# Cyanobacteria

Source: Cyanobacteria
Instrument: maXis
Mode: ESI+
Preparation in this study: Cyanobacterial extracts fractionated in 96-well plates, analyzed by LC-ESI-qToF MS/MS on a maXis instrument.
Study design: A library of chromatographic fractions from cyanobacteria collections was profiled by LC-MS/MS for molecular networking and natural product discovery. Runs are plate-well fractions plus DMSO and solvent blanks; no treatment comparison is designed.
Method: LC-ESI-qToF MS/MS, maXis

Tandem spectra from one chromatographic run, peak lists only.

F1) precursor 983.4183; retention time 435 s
(221.146 16)
(345.205 15)
(373.195 67)
(374.199 15)
(387.209 13)
(541.313 100)
(542.314 61)
(543.316 21)
(981.578 14)
(983.406 34)

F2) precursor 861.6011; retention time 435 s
(410.267 10)
(442.291 100)
(443.292 40)
(444.296 10)
(472.315 9)
(541.307 18)
(542.312 9)
(636.806 9)
(859.536 15)
(861.605 14)

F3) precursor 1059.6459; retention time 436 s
(301.171 3)
(344.150 3)
(345.202 16)
(347.213 3)
(373.197 16)
(539.350 4)
(541.311 100)
(542.316 46)
(543.314 8)
(715.513 3)

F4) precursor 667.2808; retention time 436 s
(371.226 15)
(503.202 18)
(561.214 14)
(575.224 17)
(589.245 100)
(590.248 45)
(618.234 22)
(649.267 45)
(650.268 25)
(667.276 88)

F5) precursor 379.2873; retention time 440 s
(105.068 12)
(149.098 12)
(161.100 11)
(203.180 21)
(269.225 30)
(287.237 56)
(288.241 19)
(302.248 16)
(377.265 100)
(379.283 60)

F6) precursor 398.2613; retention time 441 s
(147.083 98)
(205.072 95)
(223.117 97)
(264.239 93)
(274.192 85)
(302.244 87)
(320.238 88)
(340.092 93)
(374.863 90)
(398.261 100)

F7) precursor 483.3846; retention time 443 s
(142.094 25)
(215.147 26)
(249.162 26)
(285.184 32)
(309.234 32)
(320.175 27)
(407.853 30)
(447.817 26)
(481.334 29)
(481.395 100)

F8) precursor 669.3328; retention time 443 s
(521.323 46)
(567.373 85)
(575.339 49)
(577.347 71)
(578.347 65)
(579.360 43)
(605.344 53)
(606.367 42)
(667.388 91)
(667.490 100)

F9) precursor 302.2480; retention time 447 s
(120.064 79)
(129.084 71)
(158.124 74)
(163.002 79)
(171.084 69)
(181.133 76)
(187.164 81)
(241.201 100)
(242.193 68)
(281.218 72)

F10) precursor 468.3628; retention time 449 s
(109.103 18)
(143.085 17)
(323.276 23)
(341.207 43)
(342.218 16)
(439.363 22)
(457.367 100)
(458.370 77)
(459.370 24)
(466.529 22)

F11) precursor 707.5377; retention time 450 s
(429.240 2)
(457.365 8)
(479.349 100)
(479.849 16)
(480.351 38)
(480.857 3)
(481.355 10)
(483.371 3)

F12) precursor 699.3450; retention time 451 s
(495.208 8)
(561.242 11)
(611.322 9)
(621.312 34)
(622.298 10)
(681.322 18)
(682.326 9)
(697.399 8)
(697.464 8)
(699.338 100)
